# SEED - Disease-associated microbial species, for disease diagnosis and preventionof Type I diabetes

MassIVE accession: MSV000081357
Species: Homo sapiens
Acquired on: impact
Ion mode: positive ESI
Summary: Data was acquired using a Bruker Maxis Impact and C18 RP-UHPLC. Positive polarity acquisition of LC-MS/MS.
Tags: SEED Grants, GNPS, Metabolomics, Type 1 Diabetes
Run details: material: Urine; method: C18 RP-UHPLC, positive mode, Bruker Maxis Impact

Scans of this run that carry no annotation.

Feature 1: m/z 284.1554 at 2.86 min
107.052 : 31
121.065 : 53
145.050 : 34
165.089 : 35
177.139 : 66
195.052 : 37
205.018 : 30
215.061 : 45
223.029 : 82
233.068 : 63
237.163 : 34
241.039 : 97
241.077 : 53
247.133 : 55
259.089 : 35
265.142 : 999
265.193 : 38
266.147 : 191
282.143 : 41
284.156 : 268

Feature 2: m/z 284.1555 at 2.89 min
107.087 : 37
121.065 : 45
135.081 : 33
137.061 : 46
165.089 : 44
177.139 : 62
197.047 : 43
202.107 : 34
205.017 : 50
215.062 : 47
215.098 : 34
219.150 : 33
223.028 : 87
233.069 : 42
241.040 : 69
241.078 : 38
247.133 : 35
247.179 : 64
259.084 : 33
265.142 : 999
265.194 : 91
266.146 : 155
282.139 : 56
282.181 : 33
284.156 : 344

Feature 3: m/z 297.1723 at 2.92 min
102.092 : 89
123.117 : 51
145.050 : 66
165.102 : 50
179.119 : 46
181.051 : 60
191.118 : 46
191.154 : 103
193.043 : 68
197.012 : 52
202.107 : 97
213.045 : 51
219.149 : 62
223.029 : 73
231.055 : 93
233.166 : 145
237.031 : 51
237.160 : 90
241.040 : 76
249.067 : 48
251.174 : 49
261.160 : 408
262.166 : 81
279.171 : 483
280.175 : 89
295.071 : 65
295.154 : 97
297.171 : 999

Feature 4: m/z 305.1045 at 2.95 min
131.051 : 147
131.086 : 122
147.048 : 127
151.042 : 115
151.089 : 149
160.077 : 310
163.036 : 212
169.100 : 293
181.049 : 109
188.076 : 119
190.084 : 104
191.083 : 115
195.038 : 117
202.109 : 107
203.059 : 198
213.043 : 344
217.038 : 132
231.054 : 999
235.049 : 215
245.070 : 116
249.063 : 446
253.059 : 139
257.107 : 163
285.162 : 125
288.196 : 120
289.138 : 175
303.137 : 147
303.174 : 269

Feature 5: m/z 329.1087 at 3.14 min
98.977 : 735
105.035 : 183
107.050 : 153
116.988 : 412
134.998 : 158
144.057 : 130
149.061 : 476
153.055 : 128
157.065 : 160
158.997 : 279
159.081 : 271
167.072 : 999
177.007 : 193
181.050 : 770
181.087 : 153
187.077 : 345
193.135 : 450
203.062 : 196
211.073 : 165
211.145 : 410
213.085 : 126
219.101 : 300
221.124 : 150
249.113 : 314
271.053 : 134
313.159 : 129
327.176 : 197
327.228 : 152

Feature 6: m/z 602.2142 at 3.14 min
167.072 : 37
181.051 : 89
249.113 : 999
250.117 : 137
251.123 : 44
291.121 : 273
292.125 : 40
320.101 : 32
337.105 : 61
365.135 : 32
495.153 : 44

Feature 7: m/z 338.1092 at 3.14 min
98.977 : 672
149.107 : 303
150.093 : 273
162.090 : 268
165.052 : 301
167.072 : 627
177.140 : 328
181.049 : 743
181.099 : 354
189.093 : 304
191.082 : 581
193.135 : 268
197.012 : 304
221.097 : 361
232.073 : 642
277.190 : 420
291.040 : 301
294.919 : 415
300.186 : 278
319.145 : 294
320.140 : 349
320.210 : 275
321.217 : 266
323.195 : 999
336.151 : 320
336.184 : 356
336.216 : 315
338.109 : 861

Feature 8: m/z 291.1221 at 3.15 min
95.087 : 68
120.082 : 73
137.061 : 76
145.051 : 180
149.058 : 68
151.039 : 81
152.060 : 85
153.055 : 88
160.992 : 111
163.027 : 101
176.074 : 67
179.003 : 300
181.050 : 119
185.051 : 74
197.013 : 557
202.109 : 72
203.062 : 83
207.055 : 126
215.025 : 633
215.060 : 82
233.072 : 105
243.099 : 75
247.108 : 105
251.082 : 69
261.100 : 103
264.085 : 77
269.115 : 82
291.123 : 999

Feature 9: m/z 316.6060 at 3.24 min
98.977 : 295
105.035 : 348
107.050 : 205
110.977 : 132
116.987 : 156
128.986 : 118
129.071 : 65
131.087 : 64
146.998 : 87
149.061 : 999
150.064 : 146
151.041 : 71
158.998 : 72
159.081 : 150
167.072 : 277
181.052 : 117
187.076 : 188
189.007 : 65
204.078 : 76
219.103 : 102
221.116 : 67
225.081 : 134
231.097 : 77
232.027 : 90
243.093 : 127
247.049 : 72
249.114 : 311
285.104 : 94

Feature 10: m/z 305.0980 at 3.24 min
98.976 : 159
105.071 : 115
107.088 : 118
110.977 : 103
116.987 : 107
119.086 : 328
121.104 : 116
128.989 : 106
137.061 : 101
159.083 : 251
159.118 : 999
161.131 : 140
163.112 : 150
164.072 : 107
167.070 : 307
177.008 : 105
181.051 : 538
182.053 : 145
185.132 : 130
203.145 : 317
211.066 : 143
219.020 : 145
229.076 : 189
235.088 : 126
237.028 : 106
247.086 : 360
249.114 : 298
289.144 : 222

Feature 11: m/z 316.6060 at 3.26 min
98.976 : 380
105.035 : 363
110.976 : 146
116.987 : 144
128.987 : 201
131.087 : 79
134.997 : 94
146.997 : 127
149.061 : 999
150.063 : 89
151.041 : 94
159.083 : 241
167.072 : 424
177.009 : 90
181.051 : 148
181.087 : 82
187.077 : 244
189.008 : 84
189.092 : 95
196.005 : 87
204.079 : 88
209.049 : 84
214.015 : 104
219.103 : 160
229.038 : 87
232.026 : 133
247.050 : 82
249.113 : 437

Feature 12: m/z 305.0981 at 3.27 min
93.072 : 72
98.977 : 234
105.071 : 77
110.975 : 129
119.087 : 198
121.101 : 85
128.987 : 113
136.077 : 121
146.997 : 110
153.057 : 110
159.080 : 82
159.118 : 350
162.092 : 140
164.071 : 200
167.070 : 262
171.066 : 72
181.051 : 999
182.055 : 344
197.013 : 73
203.146 : 120
219.019 : 149
229.078 : 118
237.028 : 224
247.086 : 100
249.114 : 183
288.195 : 68
289.147 : 93
290.217 : 71

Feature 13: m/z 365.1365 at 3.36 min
137.060 : 333
151.037 : 229
151.072 : 222
160.079 : 189
167.072 : 999
168.073 : 204
174.987 : 204
181.053 : 284
191.119 : 220
192.121 : 268
193.128 : 198
215.016 : 180
218.076 : 174
235.093 : 233
243.091 : 176
247.085 : 185
251.088 : 185
267.048 : 333
277.068 : 196
295.077 : 328
335.140 : 180
345.177 : 203
346.183 : 226
347.109 : 217
347.181 : 243
349.201 : 445
349.250 : 204
363.189 : 921

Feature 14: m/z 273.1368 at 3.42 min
81.071 : 89
84.962 : 56
98.976 : 71
119.037 : 88
123.082 : 82
125.103 : 67
127.077 : 77
133.061 : 110
133.101 : 72
142.066 : 262
151.071 : 999
160.077 : 627
171.034 : 74
175.030 : 55
185.050 : 199
189.044 : 97
203.060 : 279
209.051 : 72
215.061 : 66
221.072 : 80
227.061 : 208
227.156 : 65
229.078 : 82
234.952 : 97
245.072 : 370
247.085 : 74
255.150 : 65
263.082 : 195

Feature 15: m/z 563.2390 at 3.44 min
167.072 : 36
227.060 : 46
245.071 : 177
247.094 : 65
263.082 : 254
267.158 : 71
285.132 : 39
301.097 : 407
302.100 : 62
307.153 : 32
319.108 : 999
320.112 : 159
321.118 : 30
337.108 : 31
563.239 : 61

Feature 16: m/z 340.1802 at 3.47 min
98.976 : 210
105.035 : 642
136.077 : 326
137.060 : 270
161.062 : 227
163.030 : 219
163.076 : 435
164.072 : 970
167.070 : 554
181.050 : 724
182.082 : 234
193.137 : 278
207.058 : 458
221.128 : 239
233.071 : 507
240.084 : 356
247.087 : 224
251.082 : 491
277.098 : 390
315.661 : 268
321.217 : 213
323.182 : 220
337.672 : 999
338.108 : 550
338.168 : 378
338.200 : 215
338.241 : 236
340.181 : 828

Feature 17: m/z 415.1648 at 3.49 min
189.045 : 47
209.050 : 60
227.060 : 373
228.063 : 38
245.071 : 957
246.074 : 110
263.081 : 999
264.085 : 107
281.092 : 53
415.166 : 94

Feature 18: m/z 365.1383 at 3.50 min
105.034 : 398
132.082 : 183
133.068 : 205
133.102 : 155
149.060 : 370
167.073 : 186
178.087 : 652
178.124 : 214
188.108 : 174
189.111 : 170
206.117 : 256
211.096 : 388
224.129 : 164
227.061 : 335
242.140 : 425
245.071 : 670
251.128 : 202
263.080 : 783
345.181 : 530
346.190 : 156
347.151 : 158
347.179 : 289
349.171 : 437
349.201 : 620
350.201 : 186
362.696 : 160
363.144 : 363
363.187 : 999

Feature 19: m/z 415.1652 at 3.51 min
171.034 : 37
189.045 : 45
209.050 : 76
227.061 : 366
228.064 : 40
245.071 : 999
246.075 : 107
263.082 : 955
264.085 : 103
281.092 : 49
415.166 : 71

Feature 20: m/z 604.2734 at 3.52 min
227.061 : 86
245.071 : 295
263.082 : 533
264.085 : 53
281.092 : 30
415.166 : 999
416.170 : 200
417.170 : 42
433.176 : 45

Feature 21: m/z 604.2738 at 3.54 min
227.060 : 96
245.071 : 316
246.075 : 30
263.082 : 587
264.085 : 57
281.092 : 34
415.166 : 999
416.169 : 204
417.170 : 41
433.176 : 47

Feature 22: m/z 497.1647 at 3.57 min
107.050 : 531
108.054 : 34
133.066 : 75
147.081 : 43
158.998 : 81
169.049 : 29
177.008 : 78
178.067 : 27
185.048 : 122
187.113 : 82
207.034 : 27
213.074 : 38
225.046 : 42
259.093 : 57
266.076 : 34
267.056 : 24
268.098 : 376
281.156 : 48
291.092 : 103
309.103 : 69
341.125 : 34
355.123 : 88
357.117 : 84
367.103 : 26
417.177 : 29
437.143 : 61
495.258 : 31
497.165 : 999

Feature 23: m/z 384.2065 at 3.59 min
89.061 : 75
98.978 : 47
107.051 : 287
133.089 : 93
158.997 : 92
177.008 : 109
181.051 : 60
207.036 : 45
207.056 : 66
213.082 : 124
225.046 : 40
231.092 : 383
233.075 : 42
249.101 : 477
251.083 : 74
258.138 : 316
259.143 : 83
268.097 : 57
277.095 : 69
291.096 : 50
365.194 : 78
365.243 : 52
381.198 : 89
381.227 : 57
381.699 : 161
382.195 : 123
382.223 : 106
384.207 : 999

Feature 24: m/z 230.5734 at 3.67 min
77.041 : 91
95.050 : 107
100.992 : 44
105.036 : 787
106.039 : 79
117.002 : 34
119.003 : 39
145.019 : 42
149.061 : 278
150.064 : 36
160.993 : 240
163.030 : 90
179.003 : 473
180.006 : 50
181.039 : 41
197.014 : 715
198.017 : 75
215.024 : 999
216.027 : 87

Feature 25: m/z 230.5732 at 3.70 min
77.040 : 85
95.051 : 114
100.993 : 32
105.036 : 839
106.039 : 81
117.003 : 42
119.003 : 39
145.018 : 43
149.061 : 284
160.993 : 232
163.029 : 92
179.003 : 488
180.006 : 49
181.039 : 38
197.014 : 768
198.017 : 74
215.024 : 999
216.027 : 89

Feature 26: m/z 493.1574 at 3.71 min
105.035 : 72
153.056 : 80
179.003 : 62
181.051 : 999
182.054 : 122
185.083 : 141
197.014 : 109
215.024 : 155
224.054 : 112
233.080 : 42
249.045 : 43
267.056 : 249
281.073 : 45
281.137 : 48
283.083 : 42
283.153 : 72
285.066 : 316
286.069 : 39
296.074 : 32
299.081 : 31
309.065 : 37
388.112 : 220
403.094 : 93
447.099 : 45
465.109 : 45

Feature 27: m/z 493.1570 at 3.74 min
123.045 : 89
151.040 : 999
153.055 : 144
169.052 : 129
181.050 : 878
182.055 : 113
185.083 : 379
197.013 : 180
211.076 : 88
215.024 : 223
233.080 : 297
234.084 : 84
251.097 : 120
267.056 : 270
279.138 : 348
281.138 : 458
281.172 : 107
283.086 : 104
283.153 : 124
285.066 : 400
295.084 : 100
297.150 : 289
301.098 : 426
319.106 : 100
388.111 : 109
403.096 : 94
491.228 : 114
491.270 : 119

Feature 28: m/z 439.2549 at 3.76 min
89.062 : 125
123.045 : 38
133.088 : 101
151.042 : 90
177.117 : 52
181.051 : 62
191.141 : 34
229.075 : 46
231.101 : 169
232.105 : 37
233.080 : 642
234.084 : 53
247.086 : 105
257.105 : 34
265.139 : 57
267.090 : 34
267.170 : 35
269.106 : 39
273.100 : 38
283.086 : 80
285.121 : 68
301.099 : 278
319.106 : 75
359.232 : 35
419.211 : 42
423.195 : 66
436.236 : 121
437.253 : 999

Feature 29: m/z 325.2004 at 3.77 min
107.087 : 33
123.082 : 42
145.103 : 36
181.052 : 74
184.970 : 64
195.149 : 46
229.078 : 34
237.080 : 33
239.098 : 54
245.071 : 45
247.086 : 67
255.091 : 40
257.106 : 105
273.100 : 92
275.119 : 72
283.087 : 143
291.206 : 47
301.098 : 349
302.098 : 56
305.173 : 41
305.224 : 45
307.203 : 59
309.220 : 76
319.108 : 47
323.148 : 236
323.185 : 357
323.237 : 49
325.201 : 999

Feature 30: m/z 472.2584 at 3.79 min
89.061 : 45
133.087 : 57
166.093 : 26
177.115 : 23
181.052 : 35
207.057 : 24
231.100 : 24
233.080 : 74
247.089 : 22
259.087 : 22
261.106 : 48
263.128 : 36
265.142 : 99
267.124 : 47
267.159 : 31
272.188 : 25
277.101 : 33
283.090 : 23
301.098 : 69
315.112 : 27
333.125 : 34
344.176 : 25
345.179 : 63
447.236 : 27
469.253 : 210
469.751 : 123
470.254 : 82
472.260 : 999
